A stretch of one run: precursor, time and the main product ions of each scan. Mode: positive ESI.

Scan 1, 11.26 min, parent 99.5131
strong (>30%): 83.9972 88.0067 89.0027 97.0093
medium (5-30%): 78.9995 98.0098

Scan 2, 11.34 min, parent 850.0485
strong (>30%): 184.0729 807.9978
medium (5-30%): 185.0829 299.9279 359.9492 675.9896 809.0001
weak (<5%): 124.9995 175.1066 227.0005 523.9543 543.9624 792.5747 814.5718 839.7279 847.4597 847.5047 850.0446

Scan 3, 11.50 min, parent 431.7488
strong (>30%): 86.0971 124.9980 163.0169 184.0750 203.0191
medium (5-30%): 154.9931 166.9988 168.9838 181.0233 196.9961 205.0149 227.0260 237.0410 275.0568 382.1586 385.1695 419.2697 431.7460

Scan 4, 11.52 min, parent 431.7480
strong (>30%): 86.0965 124.9990 163.0148 184.0727 382.1719
medium (5-30%): 181.0254 189.0052 191.0370 205.0170 209.0155 212.0074 229.0276 259.0951 271.1168 277.0745 290.0759 315.0908 388.1668

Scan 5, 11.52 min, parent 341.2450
strong (>30%): 341.2448
medium (5-30%): 93.0740 105.0357 125.1326 126.1357 136.1242 164.0839 179.1007 218.0874 269.2566 322.2453 322.3303 325.1885 339.3386
weak (<5%): 130.1597 149.1353 237.0006 310.0950

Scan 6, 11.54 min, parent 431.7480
strong (>30%): 86.0977 125.0018 163.0157 184.0718 215.0191 237.0451 419.2523
medium (5-30%): 152.9810 166.0654 178.9981 183.0006 191.0027 198.9982 251.0795 276.0655 382.1669 383.1680 385.1651

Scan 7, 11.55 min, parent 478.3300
strong (>30%): 478.3248
medium (5-30%): 137.0066 179.1119 181.0771 217.1220 223.1133 225.1114 228.0043 233.0215 250.1172 254.1062 261.1431 359.9525 365.1812 375.0188 419.2722 443.3734 455.2857

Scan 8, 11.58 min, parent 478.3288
strong (>30%): 478.3283
medium (5-30%): 115.0721 123.0410 126.0201 184.0698 188.9988 189.1671 197.0294 217.0154 247.1281 283.8126 309.2733 337.1053 394.2433 419.2550 420.2551 467.3924 475.4012

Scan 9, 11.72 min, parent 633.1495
strong (>30%): 633.1525
medium (5-30%): 223.0615 287.0008 372.1060 373.0940
weak (<5%): 184.0730 186.0340 225.0708 264.2666 299.0871 355.0667 355.2533 357.0680 371.0929 375.0919 423.2469 440.9873 492.4717

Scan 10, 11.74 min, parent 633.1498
strong (>30%): 633.1527
medium (5-30%): 80.0255 181.0350 184.0734 254.2480 255.1603 299.0818 371.0959 372.0978 576.9845 631.4547 631.5412
weak (<5%): 277.2276 292.1773 357.0692 367.1782 373.1000 630.6071

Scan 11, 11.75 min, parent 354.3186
strong (>30%): 313.2928 331.3035 354.3200
medium (5-30%): 77.0059 79.0216 95.0216 97.1033 99.0625 107.0535 143.0932 184.0782 237.1942 264.2650 295.2839 314.3051 321.1826 332.3023 349.3192

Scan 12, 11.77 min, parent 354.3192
strong (>30%): 331.3051 354.3226
medium (5-30%): 75.0274 77.0058 95.0203 99.0616 111.0642 113.0808 117.0728 129.0765 131.0899 149.0998 184.0691 295.2776 313.2965 314.2964 332.3092 349.3147

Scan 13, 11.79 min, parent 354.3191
strong (>30%): 312.3259 331.3077
medium (5-30%): 99.0656 113.0783 117.0729 129.0648 131.0895 147.0874 168.1072 183.0662 264.2715 295.2774 313.2970 313.3385 314.2935 332.3087 336.0467 349.3142

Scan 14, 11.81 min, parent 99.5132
strong (>30%): 88.0056 97.0100 98.0073
medium (5-30%): 89.0029
weak (<5%): 78.9995

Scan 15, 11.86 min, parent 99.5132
strong (>30%): 79.0005 88.0061 89.0019 97.0100 98.0076
medium (5-30%): 93.0028

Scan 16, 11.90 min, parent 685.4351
strong (>30%): 184.0730 685.4341
medium (5-30%): 251.0939 281.0637 299.0219 317.0424 327.1783 382.1671 395.2187 437.2036 446.5363 455.1795 475.3211 480.1566 504.3644 508.4712 564.9554 682.9542

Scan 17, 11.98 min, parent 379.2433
strong (>30%): 184.0727 251.1228 370.2402
medium (5-30%): 124.9963 183.0228 185.0755 206.1892 224.0066 246.2220 261.1049 274.0009 314.1323 318.1707 328.1929 347.1491 371.2442 377.2003 379.2431

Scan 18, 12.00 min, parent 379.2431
strong (>30%): 125.0012 184.0745
medium (5-30%): 153.0202 169.0061 185.0822 190.0134 241.9994 248.2606 251.1226 252.1194 257.9829 262.2319 274.9916 280.0924 335.2000 343.2022 370.2380 371.2332

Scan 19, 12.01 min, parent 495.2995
strong (>30%): 495.3008
medium (5-30%): 86.0965 125.0015 133.0923 139.0738 163.0798 165.0890 175.1497 184.0710 239.9407 254.2447 273.2693 283.1573 310.1423 406.2507 474.3412 475.3959 493.2172

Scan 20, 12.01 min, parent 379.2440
strong (>30%): 184.0745
medium (5-30%): 86.0979 124.9964 204.1776 214.0870 222.9683 239.0777 242.0130 251.1270 253.0653 319.1526 334.1559 352.7136 358.2180 370.2398 370.7388 371.2573 377.2278

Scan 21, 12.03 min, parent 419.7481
strong (>30%): 86.0990 124.9999 163.0168 184.0739 191.0034 225.0467 361.1682
medium (5-30%): 140.9872 142.9827 152.9837 184.9831 207.0635 209.0462 215.0188 223.0294 229.0342 231.0360 358.1664

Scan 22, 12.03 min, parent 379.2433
strong (>30%): 184.0723
medium (5-30%): 86.0956 121.1009 161.1413 186.0424 206.0441 209.9366 251.1222 254.9971 258.0018 265.1164 272.9955 321.1865 369.7385 370.2430 370.7411 377.1813 379.2405

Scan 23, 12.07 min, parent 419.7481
strong (>30%): 86.0968 125.0001 184.0733
medium (5-30%): 130.9991 163.0143 166.0636 174.9940 176.9919 181.0277 184.9908 185.0097 201.0039 211.0220 223.0293 229.0365 265.0732 358.1700 361.1750

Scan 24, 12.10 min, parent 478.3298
strong (>30%): 86.0970 329.1521 478.3282
medium (5-30%): 121.1011 155.0281 177.0651 186.8790 251.0413 255.1214 293.1523 305.2503 307.1123 321.2111 329.1900 340.1072 383.6900 402.1912 475.3867

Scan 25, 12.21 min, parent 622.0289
strong (>30%): 622.0306
medium (5-30%): 227.9274 475.9953 477.9941 540.0138
weak (<5%): 184.0755 210.9194 225.9278 229.9182 247.9323 264.2726 267.9389 269.9332 285.9471 351.9605 373.9706 541.0123 620.3634

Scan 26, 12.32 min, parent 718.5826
strong (>30%): 184.0742 556.5287 557.5334
medium (5-30%): 125.0000 264.2689 265.2577 282.2807 300.2927 318.2968 520.5139 538.5189 558.5307
weak (<5%): 135.1158 185.0777 256.2619 283.2855 539.5256 718.5922

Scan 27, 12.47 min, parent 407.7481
strong (>30%): 86.0983 125.0015 184.0754 189.0046 337.1677 339.1678 407.7499
medium (5-30%): 95.0878 163.0160 170.9979 181.0303 183.0303 185.0129 225.0427 256.0248 264.2681 334.1705 338.1702

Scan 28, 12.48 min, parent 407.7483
strong (>30%): 86.0980 125.0009 163.0173 184.0752 189.0059 337.1686
medium (5-30%): 141.0579 143.0036 170.9956 174.9929 181.0271 185.0117 225.0463 239.0560 338.1744 339.1667 340.1666 407.7538

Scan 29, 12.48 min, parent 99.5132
strong (>30%): 78.9994 88.0058 97.0095
medium (5-30%): 79.9951 83.9982 98.0087

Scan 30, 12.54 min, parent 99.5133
strong (>30%): 88.0043 97.0101
medium (5-30%): 78.9993 84.9490 89.0023 92.9529
weak (<5%): 97.1316

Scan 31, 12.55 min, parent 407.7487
strong (>30%): 86.0966 163.0146 170.9945 184.0757 264.2668 337.1693 339.1655
medium (5-30%): 125.0001 165.0200 174.9928 189.0047 200.9999 203.0245 225.0435 239.0574 334.1666 338.1714 407.7482

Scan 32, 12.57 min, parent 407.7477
strong (>30%): 86.0974 163.0173 184.0733 337.1655 339.1660
medium (5-30%): 125.0003 145.0161 171.0290 174.9907 181.0250 189.0065 199.0272 211.0293 225.0446 227.0438 264.2717 338.1689 407.7503

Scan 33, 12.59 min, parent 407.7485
strong (>30%): 86.0980 163.0150 184.0733 337.1670
medium (5-30%): 125.0011 154.9974 170.9948 181.0282 185.0121 189.0048 191.0020 225.0424 264.2673 334.1752 335.1510 338.1741 339.1634 407.7468

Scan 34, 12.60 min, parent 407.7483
strong (>30%): 86.0971 163.0159 184.0742 337.1673 338.1696 339.1665 407.7506
medium (5-30%): 125.0012 153.0222 170.9952 174.9903 181.0251 189.0056 199.0289 225.0422 264.2655 334.1668 335.1514

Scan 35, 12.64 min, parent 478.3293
strong (>30%): 478.3260
medium (5-30%): 85.1031 122.9733 147.1169 155.0193 171.0173 193.0792 209.0828 253.0476 253.1080 266.0840 295.1558 309.1027 311.1140 365.1789 431.2706 439.2439 476.4049

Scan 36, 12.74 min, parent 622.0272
strong (>30%): 622.0294
medium (5-30%): 227.9247 252.2653 264.2696 265.2705 267.9406 282.2792 540.0031 604.5997
weak (<5%): 123.0815 125.0056 248.9169 266.2773 290.9297 351.9639 393.9716 605.6083 619.4907

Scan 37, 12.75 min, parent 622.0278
strong (>30%): 622.0277
medium (5-30%): 252.2673 264.2713 282.2791 415.9761 540.0030 604.6007 605.6075 619.4111
weak (<5%): 125.9898 247.9333 252.0157 265.2687 289.9435 475.9995 606.6080 618.5844 620.4281

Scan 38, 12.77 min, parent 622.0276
strong (>30%): 622.0291
medium (5-30%): 264.2692 604.5983 605.6057
weak (<5%): 123.0428 168.0023 184.0697 244.9239 265.2702 269.9366 287.9460 329.9590 331.9503 540.0067 586.5965 602.5902 607.4416 619.4093

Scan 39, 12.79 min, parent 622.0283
strong (>30%): 622.0282
medium (5-30%): 252.2672 264.2701 269.9339 393.9700 540.0145 604.5974 605.6077
weak (<5%): 212.9126 227.9220 245.9336 265.2693 287.9454 340.3641 457.9939 476.0114 477.9854 558.0137

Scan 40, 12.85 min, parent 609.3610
strong (>30%): 609.3595
medium (5-30%): 184.0712 251.1223
weak (<5%): 101.0695 122.0663 124.0059 158.9856 175.1024 269.3135 329.1658 330.1575 335.1578 337.1685 372.0996 383.1435 420.3524 457.2459 606.4540

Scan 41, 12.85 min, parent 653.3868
strong (>30%): 653.3880
medium (5-30%): 227.0912 265.2752 282.2782 631.6220 632.6160
weak (<5%): 139.0368 140.0444 157.0181 183.1006 184.0747 185.0770 264.2701 283.2823 628.4801 636.6253 650.4406 651.4246

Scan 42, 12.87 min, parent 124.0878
strong (>30%): 124.0873
medium (5-30%): 98.9627 116.9731
weak (<5%): 84.0605 105.9572 115.9646 116.0063 122.0986

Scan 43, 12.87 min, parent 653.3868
strong (>30%): 653.3874
medium (5-30%): 184.0763 264.2688 265.2707 631.6311 650.6394
weak (<5%): 125.0241 151.1440 223.0674 266.2726 283.2812 313.1628 315.1405 404.1989 632.6338 650.3755 650.4400 651.4566

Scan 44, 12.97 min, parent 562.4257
strong (>30%): 308.1290 562.4273
medium (5-30%): 282.2804 293.1013 294.1111 295.1166 350.1754 378.2057 392.2262 393.2272 406.2386 407.2318 476.3089 559.5113 560.5208
weak (<5%): 310.3074 364.1911 379.2068

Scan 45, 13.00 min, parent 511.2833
strong (>30%): 142.9395
medium (5-30%): 101.0718 160.9500 509.2560
weak (<5%): 93.0732 114.0623 135.1188 144.9339 160.0021 161.9951 198.0194 253.1383 274.0778 283.1171 313.1775 314.0663 437.1977 509.2118

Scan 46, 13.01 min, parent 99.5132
strong (>30%): 88.0057 97.0104
medium (5-30%): 79.9954 89.0034 92.9515 98.0067

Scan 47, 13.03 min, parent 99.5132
strong (>30%): 88.0057 97.0100 98.0069
medium (5-30%): 78.9982 79.9984 80.9400 83.9982 89.0045 92.9494
weak (<5%): 93.0564

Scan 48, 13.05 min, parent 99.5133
strong (>30%): 79.0005 88.0057 97.0103 98.0072
medium (5-30%): 84.9489 89.0037 92.9490
weak (<5%): 83.9403

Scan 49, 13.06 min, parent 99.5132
strong (>30%): 88.0051 89.0030 97.0091 98.0070
medium (5-30%): 78.9997 79.9983 85.0004

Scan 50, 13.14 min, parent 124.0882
strong (>30%): 115.9646 116.9736 124.0880
medium (5-30%): 98.9615
weak (<5%): 75.9483 83.0610 84.0487 93.9563 102.9548 105.9544 107.0620 117.9760 118.9771

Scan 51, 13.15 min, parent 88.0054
strong (>30%): 88.0056
medium (5-30%): 78.9951

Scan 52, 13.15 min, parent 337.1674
strong (>30%): 116.9856 126.9669 170.9944 174.9874 189.0021 191.0366 195.0623 196.9874 209.0746 223.2020 225.0459 226.2201 231.9852 258.8640 291.1166 321.3002 335.1351 337.1671

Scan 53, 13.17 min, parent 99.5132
strong (>30%): 88.0050 97.0101
medium (5-30%): 78.9993 79.9979 89.0034 98.0077
weak (<5%): 83.9976 84.9470 84.9944 93.0031 95.8765 96.0179

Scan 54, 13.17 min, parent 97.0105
strong (>30%): 88.0037 97.0103
medium (5-30%): 92.9970

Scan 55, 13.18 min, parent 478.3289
strong (>30%): 79.0551 85.1039 86.0946 97.1021 116.9617 124.1235 151.0062 175.1512 184.0739 199.9382 239.2320 253.1764 274.1239 333.2117 391.2000 427.6727 445.3233 476.3282

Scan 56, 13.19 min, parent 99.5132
strong (>30%): 88.0053 97.0103 98.0077
medium (5-30%): 79.0001 89.0032
weak (<5%): 79.9978 83.9971 84.9942 93.9993 97.0591

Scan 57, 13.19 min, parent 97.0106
strong (>30%): 88.0055 97.0121
medium (5-30%): 79.0007 85.0088 93.0017

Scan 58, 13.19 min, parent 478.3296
strong (>30%): 478.3263
medium (5-30%): 163.0155 163.0787 175.9607 183.0255 184.0731 195.0043 223.0003 337.2422 339.1772 417.2474 431.2899 439.1943 446.3093 447.8674 475.3998 476.2674 476.3133

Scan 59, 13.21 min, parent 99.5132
strong (>30%): 88.0051 97.0106 98.0080
medium (5-30%): 78.9998 79.9981 89.0026
weak (<5%): 83.9949 87.9770 93.0022 93.9986 97.9540

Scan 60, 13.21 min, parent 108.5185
strong (>30%): 78.9979 88.0057 89.0071 98.0129
medium (5-30%): 97.0114 97.9508 102.9560 106.0169

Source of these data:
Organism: Mus musculus
Mass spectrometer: maXis 4G
Preparation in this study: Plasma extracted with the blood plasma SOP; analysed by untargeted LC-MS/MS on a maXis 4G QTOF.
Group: germ-free mouse
Project: Nobel twin study blood plasma
Tags: blood, serum, twins, NAFLD, Cirrhosis
MassIVE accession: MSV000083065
